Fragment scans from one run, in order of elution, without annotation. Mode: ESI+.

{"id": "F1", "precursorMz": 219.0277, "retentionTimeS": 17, "mz_array": [82.9407, 104.1058, 119.9990, 135.9704, 147.0576, 147.1174, 149.9938, 151.0191, 159.1089, 162.0940, 177.0617, 178.0660, 186.1089, 190.0390, 201.0845, 201.1050, 203.0366, 219.0262], "intensity_array": [3, 31, 5, 7, 7, 6, 11, 7, 4, 5, 12, 6, 6, 3, 6, 5, 10, 100]}

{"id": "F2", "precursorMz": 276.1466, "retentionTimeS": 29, "mz_array": [86.0948, 99.0462, 118.0821, 132.1000, 143.0565, 148.0574, 159.0277, 159.0737, 161.0646, 187.1065, 197.0900, 230.1382, 231.1570, 243.1054, 258.1372, 259.1443, 260.1082, 276.1458], "intensity_array": [12, 3, 4, 28, 3, 6, 5, 8, 10, 7, 3, 17, 4, 3, 19, 4, 4, 100]}

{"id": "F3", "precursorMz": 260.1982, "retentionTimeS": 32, "mz_array": [84.0785, 85.0843, 86.0954, 114.1064, 129.1008, 130.0881, 132.1014, 139.0744, 147.0784, 147.1077, 148.0643, 171.1118, 173.1302, 224.0797, 242.1149, 242.8286, 244.1288, 260.1987], "intensity_array": [34, 7, 56, 6, 20, 9, 100, 8, 17, 17, 10, 8, 6, 7, 7, 8, 7, 79]}

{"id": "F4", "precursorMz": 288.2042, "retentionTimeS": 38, "mz_array": [85.0248, 87.0535, 127.0430, 132.1046, 135.0908, 157.1327, 172.1133, 173.1281, 175.1202, 176.1225, 188.1083, 211.1439, 217.0047, 228.1059, 237.0087, 266.9887, 272.1331, 288.2053], "intensity_array": [15, 14, 16, 25, 15, 14, 19, 23, 33, 19, 20, 24, 13, 15, 17, 17, 24, 100]}

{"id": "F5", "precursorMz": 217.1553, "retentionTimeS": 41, "mz_array": [84.9564, 118.0850, 128.0655, 129.1004, 130.0824, 132.9687, 142.9524, 143.0057, 148.0064, 150.9698, 156.0750, 174.9914, 187.1090, 193.1404, 195.0160, 201.1214, 210.9845, 217.1557], "intensity_array": [9, 14, 9, 8, 12, 13, 8, 9, 10, 17, 9, 8, 9, 10, 14, 14, 10, 100]}

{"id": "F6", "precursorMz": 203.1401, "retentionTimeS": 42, "mz_array": [86.0945, 88.0980, 114.0403, 116.9892, 117.0572, 128.0331, 130.0818, 138.0545, 141.0997, 147.1140, 158.9678, 161.1012, 175.1158, 180.0550, 186.0652, 189.1325, 194.9684, 203.1361], "intensity_array": [100, 11, 10, 11, 10, 9, 11, 39, 10, 10, 10, 12, 17, 15, 9, 11, 10, 73]}

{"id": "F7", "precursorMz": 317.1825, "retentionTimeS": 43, "mz_array": [129.1000, 130.0654, 143.1175, 147.0777, 175.0908, 184.0857, 187.1068, 196.0929, 200.1007, 201.0862, 218.1176, 242.1539, 279.1034, 297.1217, 300.1637, 301.1582, 315.1221, 315.1830], "intensity_array": [54, 39, 67, 69, 35, 70, 42, 100, 79, 40, 40, 52, 38, 60, 66, 43, 68, 80]}

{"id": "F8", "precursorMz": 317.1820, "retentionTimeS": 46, "mz_array": [86.0952, 116.0665, 129.0968, 133.0629, 143.1146, 147.0715, 148.0644, 157.1344, 171.1148, 187.1005, 189.1127, 201.0865, 218.1132, 228.1333, 256.1331, 280.1153, 297.1194, 299.1688], "intensity_array": [35, 44, 47, 37, 46, 56, 33, 47, 35, 33, 33, 49, 43, 37, 40, 48, 100, 73]}

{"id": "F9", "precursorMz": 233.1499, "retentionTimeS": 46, "mz_array": [84.0779, 86.0940, 87.0977, 112.0279, 112.0723, 116.0508, 118.0826, 120.0641, 130.0823, 148.9950, 159.0118, 160.0884, 168.0681, 175.1084, 191.0037, 192.9781, 208.9700, 215.1142], "intensity_array": [10, 100, 22, 10, 8, 10, 30, 16, 8, 8, 11, 9, 8, 20, 9, 13, 9, 11]}

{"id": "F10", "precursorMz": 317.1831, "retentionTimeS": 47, "mz_array": [86.0946, 90.0529, 116.0699, 129.1005, 130.0473, 147.0701, 154.0792, 173.1281, 183.1155, 200.0994, 202.0717, 218.1205, 229.1168, 279.1096, 297.1173, 298.0719, 300.1599, 315.1288], "intensity_array": [57, 52, 100, 66, 66, 55, 64, 53, 85, 86, 69, 54, 79, 57, 59, 57, 83, 82]}

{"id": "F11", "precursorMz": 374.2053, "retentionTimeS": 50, "mz_array": [85.0664, 118.0562, 129.1010, 147.1134, 156.9271, 179.1805, 189.1268, 201.1249, 243.1345, 244.1380, 245.1206, 247.0207, 263.0869, 285.1514, 357.2013, 358.1873, 363.1657, 372.1908], "intensity_array": [62, 57, 100, 68, 73, 62, 77, 77, 75, 65, 73, 100, 65, 63, 98, 78, 65, 70]}

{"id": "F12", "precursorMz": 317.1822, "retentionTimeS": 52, "mz_array": [116.0720, 133.0591, 138.0887, 139.0505, 143.0336, 145.0662, 147.0771, 175.1075, 183.1133, 196.0995, 201.0719, 201.1282, 211.1109, 219.0884, 297.1444, 298.1588, 299.1713, 315.1949], "intensity_array": [45, 58, 36, 45, 87, 38, 69, 61, 46, 99, 48, 52, 51, 44, 55, 37, 45, 100]}

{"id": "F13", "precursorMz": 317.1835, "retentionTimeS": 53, "mz_array": [84.0790, 86.0945, 118.0870, 129.0987, 133.0594, 147.0753, 147.1150, 183.1135, 185.1333, 196.0994, 200.1060, 202.0699, 203.1052, 299.1625, 300.1563, 315.1536, 315.1853, 317.1831], "intensity_array": [54, 88, 50, 81, 76, 57, 45, 100, 45, 46, 63, 45, 46, 93, 56, 49, 77, 89]}

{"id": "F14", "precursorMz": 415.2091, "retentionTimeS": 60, "mz_array": [120.0801, 126.0514, 127.0383, 137.0448, 138.0547, 139.0603, 144.0692, 166.0832, 168.0668, 172.8025, 186.0777, 204.0879, 205.0890, 250.1288, 251.1335, 331.2218, 413.2353, 415.2045], "intensity_array": [8, 14, 5, 11, 32, 5, 15, 10, 16, 6, 26, 100, 9, 74, 18, 6, 10, 7]}

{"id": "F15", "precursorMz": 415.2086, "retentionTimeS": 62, "mz_array": [107.0511, 120.0789, 126.0558, 137.0451, 138.0451, 144.0665, 166.0875, 168.0675, 186.0762, 204.0870, 217.1245, 249.7840, 250.0378, 250.1264, 251.1322, 253.1238, 379.1461, 413.2167], "intensity_array": [7, 12, 31, 41, 10, 22, 13, 12, 16, 100, 7, 10, 11, 86, 6, 9, 6, 11]}

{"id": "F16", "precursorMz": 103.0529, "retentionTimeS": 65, "mz_array": [77.0351, 103.0521], "intensity_array": [17, 100]}

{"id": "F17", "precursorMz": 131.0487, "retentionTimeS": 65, "mz_array": [84.0799, 84.9609, 86.0950, 88.0251, 97.0642, 98.9738, 103.0520, 103.1276, 104.0580, 131.0477], "intensity_array": [7, 18, 76, 6, 6, 10, 100, 4, 6, 72]}

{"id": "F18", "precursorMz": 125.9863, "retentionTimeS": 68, "mz_array": [84.9591, 102.9689, 108.0466, 108.9600, 125.9851], "intensity_array": [100, 6, 8, 8, 12]}

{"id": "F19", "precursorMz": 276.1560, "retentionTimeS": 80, "mz_array": [86.0954, 130.0479, 130.0844, 133.0333, 150.0583, 156.1040, 159.0281, 166.0893, 173.1200, 182.9582, 187.1045, 216.0707, 233.0276, 239.0955, 258.1461, 260.1463, 265.0005, 268.1521], "intensity_array": [24, 10, 7, 20, 9, 8, 100, 13, 7, 9, 9, 16, 8, 12, 8, 12, 8, 8]}

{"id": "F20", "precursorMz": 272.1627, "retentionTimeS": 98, "mz_array": [86.0945, 120.0663, 120.0779, 127.0862, 128.0920, 129.0998, 130.0857, 155.0814, 157.1326, 172.1211, 173.0930, 175.1194, 185.1273, 215.1410, 225.1013, 244.1680, 264.1495, 272.1625], "intensity_array": [59, 15, 15, 81, 16, 27, 22, 95, 34, 17, 21, 41, 31, 48, 14, 26, 20, 100]}

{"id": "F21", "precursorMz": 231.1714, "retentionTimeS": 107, "mz_array": [86.0947, 87.0983, 231.1715], "intensity_array": [100, 5, 100]}

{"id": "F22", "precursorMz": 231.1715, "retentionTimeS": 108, "mz_array": [86.0949, 87.0982, 185.1656, 231.1715], "intensity_array": [89, 5, 4, 100]}

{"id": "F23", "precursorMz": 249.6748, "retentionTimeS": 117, "mz_array": [84.0805, 86.0946, 87.0972, 116.0702, 140.0802, 147.1108, 158.0916, 175.1189, 185.1063, 199.1811, 200.1857, 227.1755, 248.1050, 248.1531], "intensity_array": [5, 100, 10, 5, 7, 6, 9, 49, 6, 88, 6, 36, 5, 4]}

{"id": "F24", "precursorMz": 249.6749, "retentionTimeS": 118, "mz_array": [86.0947, 116.0687, 140.0824, 175.1181, 176.1236, 199.1801, 200.1841, 227.1752, 248.1021], "intensity_array": [100, 6, 6, 31, 5, 67, 8, 22, 7]}

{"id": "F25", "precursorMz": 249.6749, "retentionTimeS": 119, "mz_array": [86.0947, 95.0559, 129.1005, 140.0809, 147.1106, 158.0939, 170.0640, 175.1205, 176.1208, 185.1033, 199.1805, 200.1873, 202.1301, 217.1314, 227.1767, 228.1811, 248.1122, 248.1512], "intensity_array": [100, 6, 10, 6, 12, 14, 5, 23, 6, 6, 47, 5, 5, 5, 18, 12, 6, 7]}

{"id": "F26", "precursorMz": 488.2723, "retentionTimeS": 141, "mz_array": [86.0949, 171.1142, 173.0923, 187.1060, 197.1260, 203.1028, 213.1244, 215.1402, 216.1370, 231.1707, 243.1335, 258.1089, 302.1720, 357.1781, 371.1960, 454.2538, 486.2907, 488.2695], "intensity_array": [38, 27, 14, 14, 15, 13, 15, 78, 22, 14, 27, 22, 16, 17, 28, 23, 60, 100]}

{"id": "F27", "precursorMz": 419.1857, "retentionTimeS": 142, "mz_array": [86.0952, 120.0800, 130.0887, 136.0766, 157.1317, 183.1087, 201.1245, 215.1367, 231.1732, 258.1876, 275.2124, 276.1963, 286.1385, 321.2186, 322.2211, 339.2295, 340.2305, 417.2368], "intensity_array": [31, 13, 5, 8, 6, 6, 14, 6, 15, 6, 9, 24, 9, 27, 5, 100, 13, 25]}

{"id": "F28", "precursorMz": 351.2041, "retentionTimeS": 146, "mz_array": [84.0795, 86.0948, 104.0508, 116.0690, 120.0804, 123.0547, 129.1008, 136.0753, 193.1001, 203.1402, 207.1120, 208.1446, 233.1638, 235.1123, 236.1385, 261.1616, 349.2017, 351.2046], "intensity_array": [9, 36, 9, 20, 50, 100, 11, 42, 9, 11, 20, 10, 17, 11, 72, 29, 14, 51]}

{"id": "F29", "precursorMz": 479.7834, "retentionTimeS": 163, "mz_array": [86.0942, 120.0810, 129.1012, 147.1146, 159.0784, 185.1650, 187.0689, 213.1598, 214.1614, 217.1198, 300.1567, 328.1888, 333.2115, 430.2502, 447.2579, 477.2342, 478.2776, 479.7834], "intensity_array": [22, 12, 5, 6, 7, 37, 6, 38, 5, 7, 7, 7, 4, 5, 9, 5, 8, 100]}

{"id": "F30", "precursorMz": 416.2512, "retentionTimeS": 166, "mz_array": [86.0947, 116.0688, 136.0764, 155.0800, 161.0931, 171.0766, 173.1309, 175.1193, 189.0895, 199.1798, 215.1402, 243.1362, 288.2079, 300.1238, 401.2870, 407.2484, 414.2622, 416.2535], "intensity_array": [60, 44, 16, 21, 34, 26, 15, 22, 45, 17, 21, 18, 28, 23, 36, 35, 19, 100]}

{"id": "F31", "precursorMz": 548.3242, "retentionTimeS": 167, "mz_array": [86.0950, 120.0793, 183.1487, 199.1804, 201.1246, 203.1041, 227.1787, 231.0990, 233.1274, 244.1656, 325.1872, 435.2467, 539.3176, 539.8193, 545.3169, 545.8121, 546.3009, 548.3255], "intensity_array": [30, 14, 13, 24, 10, 14, 32, 11, 11, 20, 11, 13, 24, 15, 10, 9, 31, 100]}

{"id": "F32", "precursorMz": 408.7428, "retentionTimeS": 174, "mz_array": [86.0948, 116.0722, 120.0807, 131.1193, 132.1010, 136.0787, 166.0887, 169.1364, 197.1298, 214.1606, 215.1441, 242.1506, 273.1626, 352.2003, 389.2203, 390.2071, 407.2041, 408.7437], "intensity_array": [100, 13, 62, 25, 20, 18, 29, 16, 29, 13, 30, 48, 14, 15, 20, 15, 17, 45]}

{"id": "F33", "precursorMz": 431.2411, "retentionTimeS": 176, "mz_array": [86.0949, 116.0687, 120.0765, 143.1191, 159.0908, 169.0975, 173.1305, 199.1454, 201.1298, 213.1586, 217.1540, 229.1529, 231.1712, 245.1293, 262.1232, 316.1711, 429.2694, 429.3055], "intensity_array": [92, 56, 31, 25, 27, 29, 24, 29, 32, 55, 32, 100, 49, 23, 23, 26, 36, 48]}

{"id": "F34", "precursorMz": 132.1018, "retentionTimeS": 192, "mz_array": [86.0945, 132.1021], "intensity_array": [100, 81]}

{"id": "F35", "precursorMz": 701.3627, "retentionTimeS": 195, "mz_array": [116.0688, 120.0830, 136.0757, 183.1481, 211.1420, 212.1026, 229.1552, 277.1562, 301.1300, 303.1682, 316.1858, 484.2729, 487.2949, 692.8366, 698.3573, 698.4013, 699.3479, 699.8544], "intensity_array": [20, 19, 40, 24, 17, 22, 100, 21, 17, 16, 22, 16, 16, 18, 19, 43, 24, 16]}

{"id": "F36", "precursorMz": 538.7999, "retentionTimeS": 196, "mz_array": [86.0948, 120.0783, 136.0751, 185.1657, 201.1221, 213.1243, 213.1606, 233.1160, 243.1308, 245.1881, 265.1215, 406.2035, 432.7223, 433.2196, 536.2108, 536.2933, 537.2509, 537.2869], "intensity_array": [61, 25, 37, 35, 17, 34, 22, 18, 18, 21, 27, 33, 100, 89, 22, 29, 34, 35]}

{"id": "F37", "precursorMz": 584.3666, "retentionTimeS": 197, "mz_array": [86.0948, 87.0563, 120.0784, 129.1006, 169.0966, 187.1110, 199.1835, 201.1242, 209.0966, 211.1473, 215.1393, 227.1711, 229.1573, 296.1666, 518.2316, 581.3420, 582.3348, 584.3687], "intensity_array": [31, 11, 19, 15, 12, 11, 12, 12, 12, 15, 19, 16, 100, 11, 12, 12, 12, 76]}

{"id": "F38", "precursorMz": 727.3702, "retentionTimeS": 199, "mz_array": [120.0821, 147.1146, 158.0916, 159.1126, 187.1082, 215.1404, 229.1593, 232.1088, 273.1880, 294.1826, 403.1859, 544.2783, 724.3521, 724.3870, 724.4229, 725.3542, 725.8629, 727.3799], "intensity_array": [40, 15, 15, 35, 26, 15, 24, 16, 16, 15, 17, 17, 33, 25, 22, 40, 21, 100]}

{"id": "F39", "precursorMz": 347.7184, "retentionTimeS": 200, "mz_array": [84.0794, 86.0950, 110.0665, 120.0804, 132.1027, 169.0999, 178.1355, 200.1272, 203.1416, 223.1584, 225.1149, 236.1358, 251.1529, 265.0885, 283.1616, 292.6912, 344.1904, 346.1547], "intensity_array": [17, 100, 14, 19, 48, 11, 26, 12, 14, 18, 16, 11, 20, 12, 15, 12, 12, 11]}

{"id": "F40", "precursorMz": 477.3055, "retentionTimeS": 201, "mz_array": [86.0945, 120.0817, 147.1161, 155.0793, 199.1824, 213.1572, 215.1423, 227.1746, 228.1791, 256.1263, 263.1405, 284.1248, 340.2611, 364.2237, 397.2147, 475.2444, 475.2870, 477.3097], "intensity_array": [89, 17, 20, 17, 45, 17, 42, 64, 35, 16, 36, 44, 44, 24, 17, 16, 22, 100]}

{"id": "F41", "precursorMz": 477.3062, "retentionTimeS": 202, "mz_array": [86.0949, 120.0799, 129.1010, 155.0800, 199.1819, 215.1381, 227.1759, 228.1778, 263.1434, 284.1240, 285.1235, 340.2603, 364.2209, 369.2118, 397.2131, 468.2488, 475.2870, 477.3073], "intensity_array": [69, 9, 14, 11, 42, 26, 100, 14, 11, 27, 8, 38, 22, 10, 13, 9, 9, 68]}

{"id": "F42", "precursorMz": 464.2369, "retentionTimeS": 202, "mz_array": [86.0944, 120.0804, 136.0750, 159.0876, 183.1143, 201.1277, 228.1381, 273.1298, 291.1759, 350.2108, 367.1830, 400.7372, 453.2393, 455.7582, 462.1622, 462.2431, 462.2992, 464.2385], "intensity_array": [12, 11, 4, 4, 5, 6, 5, 4, 4, 5, 11, 4, 6, 5, 4, 11, 5, 100]}

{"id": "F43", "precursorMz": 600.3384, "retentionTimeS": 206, "mz_array": [86.0947, 116.0687, 136.0746, 143.1159, 187.0727, 201.1259, 215.1386, 229.1553, 243.1329, 244.0978, 269.1281, 327.1306, 357.1774, 458.7529, 461.2453, 597.2996, 598.2841, 600.3414], "intensity_array": [92, 29, 36, 28, 34, 31, 52, 66, 52, 33, 29, 31, 43, 36, 28, 40, 41, 100]}

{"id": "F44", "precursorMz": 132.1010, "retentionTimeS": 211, "mz_array": [86.0945, 113.9620, 132.1013], "intensity_array": [100, 11, 87]}

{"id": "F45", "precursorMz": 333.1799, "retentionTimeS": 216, "mz_array": [120.0843, 148.0761, 218.1152, 236.1263, 249.1611, 250.1518, 266.1377, 267.1768, 281.1781, 295.1692, 313.1435, 313.1660, 315.1933, 317.1489, 317.2038, 331.1248, 331.1927, 333.1803], "intensity_array": [6, 5, 5, 29, 4, 5, 4, 5, 5, 5, 6, 4, 5, 6, 5, 4, 12, 100]}

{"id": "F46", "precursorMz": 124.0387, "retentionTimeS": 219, "mz_array": [80.0500, 124.0385], "intensity_array": [12, 100]}

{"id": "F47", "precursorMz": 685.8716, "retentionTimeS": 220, "mz_array": [120.0786, 129.1019, 136.0779, 187.1460, 197.1313, 199.1769, 212.0983, 215.1335, 226.1182, 229.1556, 239.1137, 256.1435, 271.2044, 392.1900, 538.2615, 683.3466, 683.8856, 685.8707], "intensity_array": [56, 28, 27, 60, 35, 29, 27, 48, 30, 29, 30, 35, 34, 28, 32, 36, 54, 100]}

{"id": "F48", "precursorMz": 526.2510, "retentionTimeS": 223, "mz_array": [86.0947, 104.0525, 120.0789, 129.1034, 132.1036, 133.0321, 150.0582, 152.0544, 185.1042, 215.1415, 225.1624, 229.1595, 279.2303, 463.2397, 523.7859, 524.2406, 524.3727, 526.2443], "intensity_array": [14, 13, 13, 6, 5, 18, 100, 10, 5, 5, 5, 18, 11, 7, 5, 7, 7, 5]}

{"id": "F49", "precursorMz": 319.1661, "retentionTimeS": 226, "mz_array": [124.0741, 134.0604, 148.0760, 149.0818, 166.0861, 167.0885, 176.0717, 194.0812, 195.0856, 221.1549, 273.1609, 274.1638, 291.1705, 301.1565, 302.1598, 306.1504, 317.2086, 319.1669], "intensity_array": [11, 21, 69, 8, 95, 12, 8, 100, 10, 8, 37, 8, 29, 81, 14, 6, 7, 98]}

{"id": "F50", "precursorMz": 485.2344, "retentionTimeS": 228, "mz_array": [86.0959, 110.0720, 116.0681, 120.0818, 129.1034, 159.0971, 183.1115, 203.0479, 204.0526, 215.1388, 243.0832, 261.0921, 289.1846, 447.1686, 482.2899, 482.7559, 483.2503, 485.2390], "intensity_array": [16, 11, 11, 13, 9, 12, 14, 100, 15, 11, 14, 13, 11, 12, 11, 11, 22, 88]}

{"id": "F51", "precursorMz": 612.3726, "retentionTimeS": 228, "mz_array": [86.0919, 120.0806, 129.1009, 136.0749, 157.1363, 182.1200, 185.1264, 204.1352, 213.1254, 215.1405, 229.1158, 242.1456, 341.2174, 496.3510, 609.2795, 609.3267, 610.3182, 612.3761], "intensity_array": [23, 33, 25, 30, 38, 17, 35, 19, 19, 32, 15, 15, 17, 16, 16, 38, 28, 100]}

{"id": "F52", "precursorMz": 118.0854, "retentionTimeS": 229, "mz_array": [99.9271, 118.0837], "intensity_array": [10, 100]}

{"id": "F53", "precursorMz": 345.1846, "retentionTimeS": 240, "mz_array": [117.0358, 214.0927, 215.0918, 225.1484, 230.1358, 231.1218, 261.1471, 293.2138, 307.1859, 309.2041, 310.1993, 311.2163, 321.6842, 325.2060, 328.2477, 329.2343, 337.8863, 343.2396], "intensity_array": [100, 32, 10, 13, 10, 13, 10, 18, 9, 10, 10, 14, 11, 15, 11, 19, 10, 9]}

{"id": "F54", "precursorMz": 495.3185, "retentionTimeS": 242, "mz_array": [86.0937, 104.1051, 116.0685, 126.0212, 156.1367, 184.0731, 213.1243, 214.1294, 283.1971, 312.1933, 337.2488, 355.2611, 480.2876, 492.2547, 493.2821], "intensity_array": [4, 10, 6, 5, 4, 54, 100, 9, 5, 12, 6, 6, 7, 4, 5]}

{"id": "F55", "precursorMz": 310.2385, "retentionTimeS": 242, "mz_array": [97.0616, 111.1141, 119.0762, 125.0952, 139.1109, 151.1127, 180.0914, 211.1112, 247.2099, 247.2485, 265.2512, 267.1792, 273.1727, 292.2349, 293.2073, 293.2348, 294.2109, 310.2407], "intensity_array": [17, 18, 12, 15, 14, 18, 14, 14, 18, 12, 25, 23, 14, 14, 20, 13, 15, 100]}

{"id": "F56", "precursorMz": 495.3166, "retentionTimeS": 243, "mz_array": [104.1042, 116.0702, 124.9999, 184.0748, 184.1355, 213.1234, 214.1281, 233.1668, 304.1643, 312.1945, 380.2537, 462.2571, 478.2909, 480.2825, 492.2731, 493.2353, 493.2676, 495.3093], "intensity_array": [6, 5, 5, 58, 6, 100, 16, 5, 5, 10, 4, 7, 6, 10, 6, 7, 7, 13]}

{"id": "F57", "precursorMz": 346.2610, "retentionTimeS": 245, "mz_array": [99.0787, 106.0673, 117.0351, 133.1012, 146.1099, 147.1221, 157.0811, 161.1317, 173.1140, 180.1115, 187.1002, 198.9946, 214.0944, 273.1832, 277.2199, 294.0977, 297.1852, 346.2582], "intensity_array": [24, 15, 35, 14, 13, 12, 12, 14, 18, 12, 16, 12, 19, 12, 16, 14, 12, 100]}

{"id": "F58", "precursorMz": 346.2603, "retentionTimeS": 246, "mz_array": [117.0373, 135.1154, 155.0892, 160.1308, 163.1498, 171.1002, 183.1062, 186.0971, 209.1176, 214.0888, 230.1122, 261.1411, 283.1039, 293.1977, 311.2236, 314.7100, 329.2318, 346.2604], "intensity_array": [22, 9, 11, 8, 10, 8, 9, 16, 9, 20, 10, 8, 9, 14, 10, 10, 8, 100]}

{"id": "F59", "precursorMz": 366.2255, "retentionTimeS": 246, "mz_array": [131.0717, 145.0990, 156.0956, 161.1035, 169.1071, 171.0801, 181.1001, 191.1452, 195.1132, 209.1315, 245.1862, 267.1697, 312.1985, 329.2090, 331.1941, 332.1967, 348.2139, 364.2262], "intensity_array": [52, 56, 84, 53, 58, 96, 56, 65, 63, 48, 54, 84, 60, 73, 100, 49, 48, 48]}

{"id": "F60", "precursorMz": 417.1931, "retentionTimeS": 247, "mz_array": [86.0950, 120.0818, 173.0934, 181.0819, 228.1014, 282.1718, 301.2170, 317.2042, 318.2151, 319.2275, 320.2290, 335.2170, 353.2260, 392.1881, 399.1791, 415.1917, 415.2337, 417.1974], "intensity_array": [17, 10, 13, 9, 9, 9, 31, 24, 12, 100, 20, 17, 16, 11, 60, 16, 12, 34]}

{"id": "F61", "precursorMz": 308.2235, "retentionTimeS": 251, "mz_array": [95.0510, 99.0820, 109.1022, 121.0810, 123.0837, 151.1546, 162.1188, 178.1396, 180.0949, 253.2208, 260.0631, 265.7846, 289.1755, 289.2317, 290.2129, 299.1019, 306.3035, 308.2254], "intensity_array": [10, 10, 9, 9, 11, 13, 10, 11, 9, 9, 9, 9, 14, 9, 19, 11, 9, 100]}

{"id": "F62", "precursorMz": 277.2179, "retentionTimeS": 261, "mz_array": [79.0529, 93.0677, 105.0698, 119.0833, 139.0725, 147.1187, 161.1014, 163.1100, 169.0873, 175.1097, 193.1256, 206.1246, 219.1355, 233.0951, 241.1939, 244.1423, 275.2011, 277.2185], "intensity_array": [20, 20, 16, 29, 15, 17, 16, 15, 15, 15, 20, 14, 19, 14, 28, 15, 18, 100]}

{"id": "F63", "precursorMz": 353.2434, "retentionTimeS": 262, "mz_array": [157.0987, 165.0578, 165.1606, 179.1413, 193.1200, 237.0561, 237.1671, 287.2043, 293.1093, 297.2158, 297.9553, 315.1937, 333.2081, 334.2004, 343.2418, 351.1736, 351.2071, 353.2461], "intensity_array": [35, 14, 15, 14, 28, 14, 20, 20, 14, 14, 18, 27, 18, 15, 14, 21, 34, 100]}

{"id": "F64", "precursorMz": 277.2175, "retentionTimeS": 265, "mz_array": [83.0839, 91.0457, 95.0848, 109.0995, 112.0836, 113.1486, 135.1177, 137.0930, 147.1161, 169.1218, 177.1656, 193.1683, 223.1590, 241.1902, 255.1019, 259.1649, 259.2120, 277.2180], "intensity_array": [5, 4, 6, 7, 4, 4, 5, 5, 6, 4, 4, 4, 4, 5, 4, 4, 6, 100]}

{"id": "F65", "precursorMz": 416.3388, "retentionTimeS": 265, "mz_array": [120.0787, 161.1339, 195.1009, 221.1530, 264.1067, 277.0952, 298.2459, 317.2098, 318.2146, 319.2184, 335.2149, 379.2119, 397.2219, 399.2548, 411.9972, 414.2232, 414.2612, 416.3397], "intensity_array": [5, 5, 24, 5, 5, 4, 5, 13, 4, 4, 19, 4, 4, 4, 4, 5, 4, 100]}

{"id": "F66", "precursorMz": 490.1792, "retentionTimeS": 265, "mz_array": [86.0948, 120.0845, 217.0740, 273.1082, 317.1588, 333.1736, 351.1867, 352.1908, 353.2468, 368.2229, 369.1949, 370.1962, 371.2649, 387.2027, 431.1354, 447.1436, 449.1526, 467.1607], "intensity_array": [12, 10, 12, 12, 13, 21, 43, 10, 14, 9, 100, 13, 12, 14, 9, 10, 34, 25]}

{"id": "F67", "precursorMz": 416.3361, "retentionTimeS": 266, "mz_array": [135.0777, 155.0807, 177.0903, 188.1270, 195.0998, 203.1077, 224.1416, 233.1181, 297.1263, 317.1789, 317.2100, 318.2290, 335.2175, 370.6504, 398.2291, 400.2214, 414.1504, 416.3376], "intensity_array": [3, 3, 3, 3, 20, 3, 3, 4, 3, 4, 13, 6, 14, 3, 6, 4, 3, 100]}

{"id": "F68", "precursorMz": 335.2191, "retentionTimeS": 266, "mz_array": [83.0819, 147.1077, 161.0984, 163.0550, 197.1215, 201.8085, 259.1852, 263.1617, 265.0982, 295.1873, 296.0490, 299.2130, 303.1497, 316.2408, 318.2093, 319.2211, 333.2657, 335.2188], "intensity_array": [10, 8, 13, 13, 10, 10, 11, 13, 9, 8, 9, 9, 10, 12, 9, 13, 10, 100]}

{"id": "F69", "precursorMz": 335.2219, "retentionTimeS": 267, "mz_array": [83.0835, 109.1015, 135.1152, 151.0722, 155.0627, 156.8088, 157.0137, 157.1100, 175.1504, 187.1370, 189.0954, 239.1307, 269.1867, 273.2197, 304.1301, 315.2531, 333.2087, 335.2208], "intensity_array": [13, 13, 13, 26, 16, 13, 16, 14, 27, 15, 13, 14, 20, 14, 14, 25, 18, 100]}

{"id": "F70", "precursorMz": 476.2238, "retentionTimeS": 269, "mz_array": [99.0795, 117.0342, 123.1104, 151.1097, 171.1142, 186.0977, 214.0907, 215.0972, 249.1036, 279.1306, 333.1725, 361.1529, 367.2087, 415.0747, 451.1655, 456.2632, 473.2935, 474.2734], "intensity_array": [18, 93, 18, 15, 14, 19, 100, 16, 17, 18, 18, 57, 14, 15, 19, 18, 21, 19]}

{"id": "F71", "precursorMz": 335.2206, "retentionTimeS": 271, "mz_array": [86.0977, 108.0560, 109.0999, 121.0346, 124.9999, 147.1280, 155.0881, 159.1191, 173.1397, 211.1300, 255.1733, 297.2525, 314.1600, 316.2131, 319.1837, 333.1055, 333.2798, 335.2243], "intensity_array": [16, 18, 16, 13, 18, 14, 18, 14, 14, 13, 14, 18, 13, 17, 13, 14, 22, 100]}

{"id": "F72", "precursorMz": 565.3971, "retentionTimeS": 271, "mz_array": [120.0799, 158.0926, 171.0748, 175.1192, 227.1395, 238.1466, 326.2101, 337.2544, 397.3121, 443.2159, 494.3301, 546.2693, 546.3078, 547.3838, 548.3975, 563.3137, 563.3650, 565.3970], "intensity_array": [3, 3, 2, 3, 2, 2, 3, 2, 2, 3, 2, 2, 2, 2, 3, 3, 4, 100]}

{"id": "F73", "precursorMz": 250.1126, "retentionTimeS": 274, "mz_array": [126.0538, 134.0448, 157.0685, 159.0689, 163.1135, 168.0792, 182.0074, 182.0488, 184.9931, 185.1119, 187.1505, 194.0514, 203.1433, 204.1474, 206.1201, 206.1489, 231.1364, 250.1089], "intensity_array": [7, 11, 7, 8, 12, 7, 7, 66, 11, 7, 8, 10, 41, 8, 8, 7, 16, 100]}

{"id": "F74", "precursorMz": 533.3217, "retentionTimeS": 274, "mz_array": [86.0952, 133.0972, 149.0933, 171.1201, 185.1339, 213.1632, 227.1455, 227.1786, 335.2290, 337.2484, 353.2534, 462.2676, 463.2738, 480.2782, 498.2891, 516.3002, 517.3039, 531.2767], "intensity_array": [33, 20, 25, 24, 26, 19, 30, 26, 19, 52, 21, 99, 28, 53, 37, 58, 19, 100]}

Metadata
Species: Mus musculus
Instrument: maXis
Preparation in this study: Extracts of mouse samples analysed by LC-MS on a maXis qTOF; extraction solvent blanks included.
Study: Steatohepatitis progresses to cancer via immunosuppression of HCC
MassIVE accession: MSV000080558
